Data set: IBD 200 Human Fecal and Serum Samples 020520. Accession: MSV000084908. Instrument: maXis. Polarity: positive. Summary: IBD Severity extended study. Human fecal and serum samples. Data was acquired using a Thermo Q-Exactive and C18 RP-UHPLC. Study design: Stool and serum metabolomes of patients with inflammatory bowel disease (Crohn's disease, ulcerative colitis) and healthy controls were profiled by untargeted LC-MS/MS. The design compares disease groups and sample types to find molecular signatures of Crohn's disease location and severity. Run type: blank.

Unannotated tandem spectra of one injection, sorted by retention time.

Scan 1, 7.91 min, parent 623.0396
209.0771 = 4, 289.9409 = 8, 331.9545 = 7, 333.9610 = 5, 352.9391 = 4
373.9659 = 6, 393.9715 = 14, 395.9633 = 5, 413.9785 = 9, 415.9739 = 13
455.9856 = 10, 457.9817 = 6, 475.9925 = 14, 476.9941 = 4, 477.9905 = 29
540.0049 = 97, 541.0095 = 12, 558.0159 = 38, 623.0331 = 100

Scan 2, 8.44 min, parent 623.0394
200.9507 = 5, 289.9431 = 5, 331.9529 = 5, 333.9562 = 5, 351.9622 = 5
352.9337 = 5, 393.9676 = 23, 395.9683 = 8, 413.9728 = 16, 415.9694 = 11
416.9720 = 6, 455.9890 = 16, 457.9773 = 9, 475.9951 = 16, 477.9888 = 35
478.9907 = 9, 540.0045 = 95, 541.0107 = 12, 558.0121 = 29, 559.0166 = 6
623.0303 = 100

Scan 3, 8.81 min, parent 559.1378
90.9761 = 8, 97.1013 = 5, 123.0422 = 7, 145.0258 = 5, 184.8850 = 8
191.0332 = 5, 209.0838 = 5, 226.9424 = 6, 229.1520 = 5, 330.1630 = 5
557.4285 = 5, 559.1304 = 100

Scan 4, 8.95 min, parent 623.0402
90.9750 = 4, 123.0394 = 7, 193.0837 = 5, 226.9497 = 6, 331.9483 = 7
351.9665 = 5, 353.9557 = 7, 371.9618 = 4, 393.9699 = 24, 395.9703 = 4
413.9763 = 8, 415.9680 = 5, 416.9702 = 6, 455.9868 = 19, 475.9918 = 13
477.9892 = 32, 540.0096 = 82, 541.0048 = 9, 542.0135 = 5, 558.0208 = 29
623.0311 = 100

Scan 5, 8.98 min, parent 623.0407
123.0413 = 6, 125.9886 = 8, 158.9628 = 7, 216.9224 = 6, 226.9576 = 7
323.1421 = 5, 331.9554 = 10, 349.9657 = 5, 351.9631 = 6, 373.9611 = 7
393.9727 = 21, 413.9816 = 15, 415.9724 = 18, 416.9624 = 5, 455.9895 = 25
457.9842 = 10, 475.9911 = 19, 477.9890 = 54, 478.9921 = 7, 495.9922 = 5
540.0048 = 100, 541.0143 = 12, 558.0193 = 36

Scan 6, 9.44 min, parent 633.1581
80.9467 = 2, 90.9762 = 2, 123.0403 = 3, 158.9627 = 2, 181.0692 = 1
184.8869 = 2, 195.0588 = 1, 209.0213 = 2, 223.0642 = 2, 226.9505 = 4
242.8441 = 2, 267.9955 = 2, 282.0504 = 2, 284.8485 = 2, 285.1300 = 2
294.8624 = 4, 300.8157 = 2, 362.8559 = 2, 391.3180 = 1, 598.3903 = 3
631.4349 = 2, 631.4907 = 2, 633.1491 = 100

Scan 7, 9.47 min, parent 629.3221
95.0459 = 40, 207.0947 = 40, 223.0633 = 40, 224.0678 = 37, 225.0406 = 33
225.1387 = 34, 226.9553 = 48, 235.1349 = 46, 237.1106 = 39, 252.9679 = 38
266.9982 = 42, 281.1378 = 38, 293.1359 = 37, 297.1365 = 33, 307.1577 = 38
323.1411 = 54, 339.1432 = 52, 354.1545 = 38, 355.0678 = 100, 356.0658 = 63
357.0646 = 56, 627.3271 = 33

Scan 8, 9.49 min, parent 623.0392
121.0592 = 8, 123.9934 = 5, 181.0806 = 6, 193.0862 = 7, 197.0755 = 7
209.0797 = 7, 211.0919 = 7, 216.9222 = 15, 242.8439 = 5, 253.1016 = 7
311.9443 = 5, 321.1294 = 5, 347.2508 = 7, 353.9597 = 6, 354.9451 = 5
393.9678 = 8, 395.9654 = 12, 413.9731 = 9, 415.9713 = 7, 455.9845 = 13
475.9993 = 11, 477.9893 = 23, 540.0068 = 91, 541.0105 = 17, 558.0223 = 22
621.3270 = 6, 621.5178 = 5, 623.0323 = 100

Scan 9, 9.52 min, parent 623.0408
121.0623 = 11, 132.9880 = 6, 138.0632 = 6, 184.8877 = 6, 216.9242 = 5
221.1119 = 5, 226.9523 = 8, 237.1062 = 5, 249.1048 = 6, 289.9457 = 5
311.9488 = 7, 331.9497 = 9, 351.9579 = 7, 352.9432 = 5, 373.9615 = 7
379.1671 = 8, 393.9732 = 16, 413.9745 = 20, 415.9677 = 8, 455.9865 = 11
457.9807 = 10, 475.9945 = 14, 477.9930 = 31, 506.3120 = 5, 540.0076 = 100
558.0140 = 16, 560.0154 = 5, 623.0344 = 92

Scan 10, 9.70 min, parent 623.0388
123.0391 = 20, 137.0564 = 7, 158.9633 = 7, 162.9978 = 12, 184.8869 = 9
197.0782 = 10, 216.9213 = 9, 226.9464 = 7, 237.1111 = 12, 276.1274 = 7
277.1346 = 8, 287.9540 = 7, 323.1037 = 8, 331.9528 = 9, 344.7866 = 8
351.9577 = 11, 393.9748 = 14, 395.9641 = 8, 403.2098 = 8, 413.9804 = 13
415.9822 = 11, 455.9958 = 9, 475.9949 = 25, 477.9884 = 56, 540.0069 = 100
541.0053 = 11, 558.0145 = 31, 620.4448 = 8

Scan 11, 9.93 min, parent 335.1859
67.0534 = 18, 69.0693 = 50, 79.0539 = 24, 81.0697 = 37, 83.0474 = 16
83.0845 = 100, 86.0594 = 19, 86.0956 = 20, 91.0544 = 22, 93.0689 = 37
95.0853 = 46, 97.0645 = 66, 97.0996 = 88, 100.0739 = 39, 107.0836 = 55
109.1009 = 40, 111.0803 = 34, 111.1161 = 39, 114.0892 = 20, 114.1272 = 21
121.1001 = 44, 125.0938 = 30, 135.1153 = 39, 139.1111 = 18, 142.1208 = 17
149.1313 = 17, 153.1253 = 15, 321.3105 = 16

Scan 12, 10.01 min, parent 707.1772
95.0459 = 3, 123.0400 = 10, 137.0566 = 3, 158.9711 = 4, 200.9558 = 3
209.0757 = 4, 216.9259 = 8, 218.9195 = 3, 221.1194 = 4, 226.9495 = 7
235.1286 = 3, 252.8818 = 5, 379.1650 = 3, 707.1682 = 100

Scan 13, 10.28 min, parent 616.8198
83.0595 = 34, 137.0560 = 29, 158.9639 = 35, 169.0562 = 30, 211.0918 = 40
216.9191 = 82, 218.9185 = 88, 226.9531 = 90, 237.1088 = 82, 325.1597 = 34
341.1532 = 27, 352.8960 = 64, 359.1742 = 31, 367.1725 = 36, 549.2957 = 36
557.3058 = 27, 613.3263 = 34, 613.5247 = 42, 615.2994 = 100

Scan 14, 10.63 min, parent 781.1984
90.9771 = 5, 123.0398 = 4, 124.0453 = 4, 132.9842 = 4, 161.0207 = 4
163.0718 = 6, 197.0756 = 4, 200.9498 = 5, 206.8914 = 3, 209.0757 = 6
216.9214 = 12, 218.9226 = 4, 226.9508 = 13, 237.1149 = 6, 255.1194 = 3
279.1602 = 7, 309.1620 = 3, 344.8681 = 4, 362.9307 = 3, 381.1881 = 3
391.1911 = 4, 400.8269 = 4, 410.8570 = 6, 467.2289 = 3, 549.3477 = 3
781.1872 = 100

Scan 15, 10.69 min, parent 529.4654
80.9456 = 10, 81.0267 = 6, 90.9748 = 12, 123.0421 = 10, 158.9620 = 13
181.0824 = 8, 182.0883 = 5, 197.0754 = 16, 200.9504 = 12, 209.0709 = 5
210.0802 = 5, 211.0946 = 10, 221.1091 = 5, 226.9505 = 5, 339.1733 = 6
527.4505 = 7, 529.4581 = 100

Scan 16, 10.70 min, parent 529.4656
90.9754 = 97, 123.0413 = 42, 124.0431 = 32, 137.0575 = 30, 155.0645 = 32
158.9639 = 89, 181.0833 = 59, 190.9182 = 27, 200.9486 = 27, 206.8938 = 44
216.9216 = 73, 223.0916 = 51, 226.9521 = 44, 235.1294 = 43, 237.1087 = 36
251.0932 = 25, 279.1153 = 40, 527.4449 = 100

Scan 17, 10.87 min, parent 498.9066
90.9752 = 23, 123.0401 = 14, 137.0529 = 6, 151.0741 = 7, 158.9636 = 52
164.0783 = 5, 179.0667 = 10, 181.0792 = 8, 193.0847 = 9, 195.1021 = 10
197.0819 = 6, 223.0929 = 7, 226.9508 = 100, 227.9554 = 7, 235.1265 = 8
237.1066 = 7, 238.1087 = 5, 253.1041 = 9, 254.1082 = 6, 269.1301 = 5
293.1382 = 5, 311.1467 = 15, 313.1621 = 7, 320.8592 = 6, 362.9219 = 13
369.1962 = 10, 496.3409 = 7, 497.2367 = 15

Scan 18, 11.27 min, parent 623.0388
90.9746 = 23, 123.0400 = 36, 153.0504 = 15, 158.9618 = 40, 177.0848 = 10
207.1064 = 9, 211.0901 = 13, 216.9232 = 36, 226.9498 = 97, 237.0720 = 15
267.1223 = 9, 289.1731 = 9, 293.1765 = 11, 331.9579 = 13, 351.9587 = 10
353.1591 = 9, 393.9625 = 10, 413.9801 = 13, 415.9737 = 9, 475.9883 = 11
477.9976 = 19, 478.9810 = 9, 540.0039 = 51, 541.0011 = 9, 558.0139 = 19
620.4125 = 10, 621.4257 = 12, 623.0344 = 100

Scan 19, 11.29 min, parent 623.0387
80.9470 = 10, 90.9763 = 22, 121.0623 = 10, 123.0415 = 11, 158.9615 = 28
163.0684 = 10, 193.0791 = 12, 197.0881 = 10, 200.9536 = 21, 216.9224 = 38
226.9500 = 87, 237.1069 = 19, 283.1278 = 13, 293.1366 = 10, 295.1479 = 16
393.1574 = 10, 393.9683 = 9, 413.9766 = 12, 415.9737 = 12, 448.8577 = 9
455.9944 = 14, 475.9917 = 10, 477.9903 = 26, 540.0049 = 56, 558.0249 = 17
620.3885 = 9, 621.3199 = 9, 623.0296 = 100

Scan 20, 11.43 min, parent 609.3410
64.9781 = 7, 80.9477 = 7, 82.9442 = 7, 123.0420 = 13, 132.9856 = 6
137.0574 = 15, 158.9628 = 9, 193.0801 = 12, 195.0643 = 7, 200.9505 = 34
208.8903 = 6, 211.0933 = 8, 216.9189 = 18, 218.9209 = 8, 226.9482 = 9
253.1008 = 6, 288.1562 = 7, 295.1563 = 8, 309.1330 = 5, 311.1428 = 6
336.9314 = 13, 351.1768 = 7, 425.2161 = 6, 433.3228 = 7, 609.3378 = 100

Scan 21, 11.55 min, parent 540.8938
90.9767 = 6, 123.0414 = 12, 137.0558 = 10, 158.9629 = 5, 177.0889 = 5
181.0784 = 13, 193.0823 = 10, 197.0775 = 6, 200.9505 = 100, 208.8933 = 8
216.9220 = 17, 226.9509 = 21, 235.0913 = 5, 235.1404 = 5, 237.1101 = 10
256.2604 = 8, 265.1425 = 6, 268.9520 = 6, 309.1646 = 6, 311.1498 = 8
336.9250 = 28, 351.1461 = 5, 353.2011 = 6, 367.1664 = 8, 473.2382 = 8
479.2665 = 6, 538.2750 = 8, 539.2853 = 33

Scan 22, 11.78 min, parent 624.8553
90.9753 = 5, 123.0442 = 7, 158.9603 = 5, 179.0658 = 2, 200.9491 = 3
209.0813 = 2, 211.0953 = 2, 216.9221 = 17, 218.9199 = 3, 226.9481 = 16
235.0928 = 3, 235.1293 = 3, 237.1140 = 2, 251.1243 = 3, 284.9056 = 3
295.1488 = 4, 323.1395 = 3, 325.1622 = 2, 337.1587 = 2, 352.8976 = 3
359.1605 = 2, 373.9725 = 2, 393.9635 = 3, 475.9972 = 3, 540.0062 = 10
558.0115 = 5, 622.0279 = 100, 623.0325 = 20

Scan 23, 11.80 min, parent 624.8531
90.9740 = 3, 123.0367 = 2, 137.0550 = 2, 158.9612 = 4, 165.0508 = 2
193.0837 = 4, 197.0719 = 2, 200.9522 = 3, 211.0970 = 2, 216.9222 = 5
218.9175 = 4, 226.9506 = 13, 237.1090 = 2, 265.1010 = 3, 289.9414 = 2
319.1917 = 2, 369.1818 = 2, 393.9716 = 5, 455.9847 = 4, 475.9923 = 3
477.9877 = 5, 540.0073 = 13, 541.0056 = 2, 541.5325 = 2, 542.0063 = 2
558.0216 = 5, 622.0283 = 100, 623.0325 = 18

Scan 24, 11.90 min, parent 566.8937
90.9737 = 4, 123.0394 = 4, 137.0565 = 6, 155.0671 = 3, 158.9651 = 12
181.0808 = 4, 193.0747 = 3, 195.1048 = 4, 210.1176 = 4, 216.9174 = 4
221.0787 = 4, 226.9501 = 100, 227.9516 = 5, 235.1290 = 5, 237.1087 = 4
239.1252 = 3, 277.1398 = 5, 283.1153 = 3, 284.3010 = 4, 289.1277 = 3
294.9421 = 5, 295.9354 = 3, 310.1257 = 3, 362.9226 = 13, 439.1922 = 5
443.3803 = 3, 479.2447 = 3, 565.2917 = 4

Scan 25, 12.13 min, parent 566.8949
90.9750 = 23, 121.0634 = 5, 123.0411 = 13, 124.0487 = 7, 139.0363 = 6
158.9618 = 58, 165.0873 = 8, 177.0912 = 7, 179.0672 = 6, 184.8897 = 6
193.0818 = 13, 207.0963 = 5, 209.0778 = 9, 216.9206 = 6, 226.9502 = 100
229.0132 = 6, 235.1248 = 6, 237.1056 = 5, 267.1181 = 9, 271.1198 = 6
272.1222 = 6, 284.2924 = 12, 295.1571 = 5, 303.0790 = 6, 317.1658 = 6
367.1786 = 7, 564.2939 = 6, 565.3613 = 7

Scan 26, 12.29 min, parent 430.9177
80.9464 = 4, 90.9758 = 100, 123.0400 = 7, 158.9629 = 68, 161.0137 = 4
226.9498 = 14, 227.9572 = 4, 347.2617 = 4, 429.3136 = 5

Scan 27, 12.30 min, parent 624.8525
80.9472 = 4, 83.0598 = 2, 90.9763 = 2, 123.0416 = 2, 158.9637 = 8
163.0021 = 2, 165.0530 = 2, 193.0812 = 2, 197.0828 = 2, 200.9539 = 4
216.9224 = 11, 221.0764 = 2, 221.1161 = 2, 226.9503 = 23, 235.1255 = 2
237.1037 = 2, 307.1489 = 2, 351.1740 = 2, 353.9538 = 2, 393.9662 = 3
455.9847 = 3, 475.9937 = 4, 477.9893 = 3, 478.9796 = 2, 540.0053 = 11
558.0213 = 3, 622.0276 = 100, 623.0288 = 20

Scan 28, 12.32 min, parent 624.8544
90.9746 = 2, 123.0412 = 4, 155.0722 = 2, 158.9631 = 11, 181.0826 = 3
200.9535 = 3, 209.0777 = 2, 216.9202 = 10, 218.9186 = 2, 226.9515 = 17
237.1071 = 4, 265.1009 = 2, 285.0047 = 2, 289.9458 = 4, 295.1509 = 2
309.1403 = 2, 325.1569 = 2, 352.9009 = 3, 362.9390 = 3, 413.9713 = 2
457.9922 = 2, 475.9969 = 4, 477.9877 = 3, 540.0058 = 12, 558.0217 = 4
621.4090 = 2, 622.0276 = 100, 623.0304 = 19

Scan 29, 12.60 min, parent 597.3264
64.9768 = 7, 90.9773 = 12, 123.0389 = 10, 158.9624 = 27, 179.0682 = 6
181.0816 = 7, 190.9215 = 16, 195.1012 = 12, 200.9508 = 100, 209.0782 = 8
216.9220 = 9, 218.9150 = 6, 226.9482 = 24, 237.1090 = 20, 239.1258 = 6
249.1093 = 11, 251.1302 = 7, 258.9076 = 9, 265.1131 = 6, 267.1204 = 7
269.1321 = 6, 277.1371 = 6, 278.1447 = 7, 293.1357 = 9, 311.1456 = 6
327.0007 = 6, 367.1764 = 6, 595.3521 = 6

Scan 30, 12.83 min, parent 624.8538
80.9471 = 4, 90.9766 = 3, 123.0385 = 2, 158.9624 = 7, 179.0673 = 3
193.0825 = 2, 195.0997 = 3, 197.0795 = 2, 200.9490 = 3, 207.0938 = 2
216.9214 = 11, 218.9217 = 4, 226.9496 = 19, 237.1071 = 2, 253.1072 = 2
265.1024 = 3, 281.1132 = 2, 281.1742 = 2, 290.9906 = 2, 295.1548 = 2
311.1446 = 3, 351.1801 = 3, 352.9008 = 3, 475.9923 = 5, 539.9973 = 8
558.0120 = 3, 622.0285 = 100, 623.0323 = 20

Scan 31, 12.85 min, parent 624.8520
90.9750 = 3, 123.0404 = 5, 137.0533 = 2, 158.9644 = 9, 179.0710 = 1
193.0773 = 2, 200.9518 = 3, 209.0770 = 3, 216.9219 = 10, 218.9194 = 3
226.9479 = 11, 235.1270 = 2, 237.1079 = 2, 295.1510 = 2, 331.9572 = 2
352.8915 = 3, 393.9769 = 4, 413.9746 = 2, 455.9877 = 2, 476.0023 = 2
477.9812 = 3, 491.2599 = 1, 540.0073 = 15, 541.0197 = 5, 558.0087 = 4
559.0114 = 2, 622.0277 = 100, 623.0273 = 15

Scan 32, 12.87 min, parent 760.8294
90.9775 = 15, 123.0399 = 12, 149.0517 = 7, 158.9617 = 12, 195.0962 = 6
197.0757 = 9, 216.9251 = 22, 217.9249 = 7, 218.9211 = 9, 223.0894 = 6
226.9489 = 100, 227.9478 = 8, 228.9595 = 6, 269.1333 = 6, 284.9040 = 10
294.9425 = 6, 298.9661 = 10, 311.1493 = 5, 327.1411 = 5, 335.1839 = 5
352.8975 = 36, 353.9164 = 5, 354.8926 = 22, 362.9243 = 8, 420.8829 = 29
422.8872 = 12, 430.9158 = 19, 488.8672 = 11

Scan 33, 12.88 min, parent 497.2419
69.0694 = 5, 83.0582 = 5, 90.9761 = 71, 106.0635 = 5, 123.0414 = 16
158.9634 = 100, 163.0715 = 11, 177.0883 = 11, 179.0665 = 6, 181.0820 = 8
193.0830 = 8, 195.0983 = 7, 197.0732 = 5, 209.0759 = 10, 226.9507 = 36
233.1106 = 5, 235.0980 = 5, 235.1311 = 7, 237.1092 = 16, 253.1068 = 5
267.1138 = 5, 311.1491 = 6, 318.7927 = 5, 319.8012 = 6, 321.1317 = 5
349.1656 = 6, 495.2547 = 7

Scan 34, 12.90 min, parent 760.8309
158.9643 = 17, 197.0739 = 6, 200.9501 = 16, 216.9228 = 63, 218.9139 = 6
226.9514 = 100, 233.1100 = 6, 237.1084 = 9, 251.1219 = 7, 279.0701 = 6
281.1328 = 6, 288.9502 = 6, 293.1374 = 8, 307.1453 = 7, 311.0034 = 6
325.1624 = 6, 352.8946 = 49, 354.0825 = 7, 362.9251 = 16, 363.1753 = 6
367.2382 = 6, 404.9124 = 7, 411.2029 = 8, 420.8824 = 27, 422.8832 = 13
449.2025 = 7, 488.8736 = 11

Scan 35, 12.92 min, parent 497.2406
80.9477 = 4, 90.9754 = 69, 106.0385 = 4, 121.0624 = 5, 123.0418 = 14
123.0789 = 7, 137.0530 = 4, 158.9630 = 100, 177.0888 = 5, 179.0686 = 8
181.0802 = 7, 193.0861 = 5, 195.1025 = 7, 197.0772 = 5, 198.0825 = 4
207.0978 = 7, 226.9482 = 28, 235.1324 = 6, 237.1072 = 5, 247.0946 = 4
251.0885 = 7, 251.1144 = 5, 267.1187 = 4, 293.1754 = 5, 295.1305 = 7
333.1637 = 6, 407.1949 = 4, 495.2425 = 5

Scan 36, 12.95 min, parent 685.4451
83.0583 = 4, 90.9749 = 4, 123.0388 = 8, 137.0571 = 5, 158.9622 = 6
180.0712 = 4, 181.0816 = 6, 200.9501 = 7, 209.0809 = 6, 209.1191 = 4
216.9217 = 27, 218.9209 = 13, 226.9490 = 24, 237.1055 = 6, 251.1232 = 5
284.9175 = 4, 292.1619 = 5, 323.1492 = 7, 333.1660 = 4, 336.9273 = 6
341.1671 = 3, 344.8633 = 4, 351.1757 = 5, 352.8962 = 6, 377.1653 = 5
683.5866 = 3, 683.6228 = 4, 685.4351 = 100

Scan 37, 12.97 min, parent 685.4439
80.9449 = 2, 90.9759 = 5, 123.0405 = 2, 158.9627 = 9, 200.9521 = 3
205.1194 = 2, 206.8895 = 4, 216.9198 = 13, 218.9205 = 9, 221.1150 = 2
226.9518 = 22, 237.1091 = 7, 293.1290 = 4, 339.1366 = 3, 351.1699 = 2
354.8990 = 2, 627.5837 = 3, 683.6273 = 4, 685.4363 = 100

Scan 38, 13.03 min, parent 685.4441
80.9475 = 1, 90.9733 = 2, 123.0392 = 2, 153.0505 = 1, 158.9599 = 2
193.0782 = 1, 195.1004 = 1, 200.9508 = 1, 206.8937 = 1, 209.0760 = 1
216.9205 = 8, 218.9173 = 4, 226.9513 = 8, 265.1411 = 1, 281.1128 = 1
284.9079 = 1, 295.1517 = 1, 342.8703 = 1, 344.8632 = 1, 352.8972 = 1
554.2589 = 1, 685.4360 = 100

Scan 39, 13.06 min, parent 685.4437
90.9766 = 1, 123.0390 = 1, 151.0706 = 1, 158.9628 = 2, 195.1004 = 1
200.9509 = 2, 207.0598 = 1, 216.9216 = 7, 218.9203 = 1, 226.9511 = 8
237.1076 = 2, 249.1052 = 1, 267.1198 = 1, 276.9796 = 1, 279.1266 = 1
344.8627 = 1, 367.1632 = 1, 378.9175 = 1, 410.8645 = 1, 453.2453 = 1
673.9376 = 1, 683.6022 = 1, 685.4357 = 100

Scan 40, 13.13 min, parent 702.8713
90.9755 = 6, 158.9628 = 15, 174.9498 = 1, 197.0775 = 1, 200.9512 = 4
216.9222 = 1, 226.9503 = 100, 227.9537 = 5, 294.9387 = 4, 359.8920 = 1
362.9225 = 21, 430.8383 = 1, 430.9140 = 7, 668.3032 = 1, 699.5815 = 2
699.9482 = 1

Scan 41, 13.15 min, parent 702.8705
90.9761 = 8, 158.9635 = 14, 164.0794 = 1, 200.9539 = 2, 218.9249 = 1
226.9498 = 100, 227.9556 = 7, 291.9003 = 1, 294.9390 = 6, 326.8991 = 1
362.9261 = 18, 430.9134 = 8, 498.8943 = 2, 504.8589 = 1, 566.8944 = 1

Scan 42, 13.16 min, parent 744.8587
83.0600 = 17, 84.0661 = 3, 90.9749 = 6, 121.0610 = 3, 158.9633 = 8
200.9507 = 100, 201.9525 = 3, 216.9235 = 3, 226.9496 = 28, 237.1095 = 4
268.9383 = 4, 310.9221 = 3, 336.9272 = 89, 337.9270 = 4, 378.9160 = 4
404.9151 = 28, 446.8999 = 7, 472.8974 = 28, 514.8885 = 4, 540.8868 = 4
650.7790 = 3

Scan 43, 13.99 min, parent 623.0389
289.9441 = 5, 331.9503 = 6, 333.9467 = 3, 351.9609 = 4, 353.9541 = 4
393.9706 = 15, 395.9640 = 4, 413.9750 = 10, 415.9716 = 8, 455.9865 = 16
457.9814 = 4, 475.9914 = 14, 477.9878 = 30, 540.0054 = 78, 541.0068 = 9
558.0179 = 24, 623.0307 = 100

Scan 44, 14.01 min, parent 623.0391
269.9378 = 4, 289.9466 = 5, 331.9554 = 9, 351.9615 = 5, 393.9732 = 16
413.9780 = 12, 415.9754 = 11, 455.9922 = 18, 457.9856 = 5, 475.9993 = 19
477.9937 = 36, 478.9891 = 6, 540.0114 = 89, 541.0188 = 8, 558.0220 = 27
623.0384 = 100
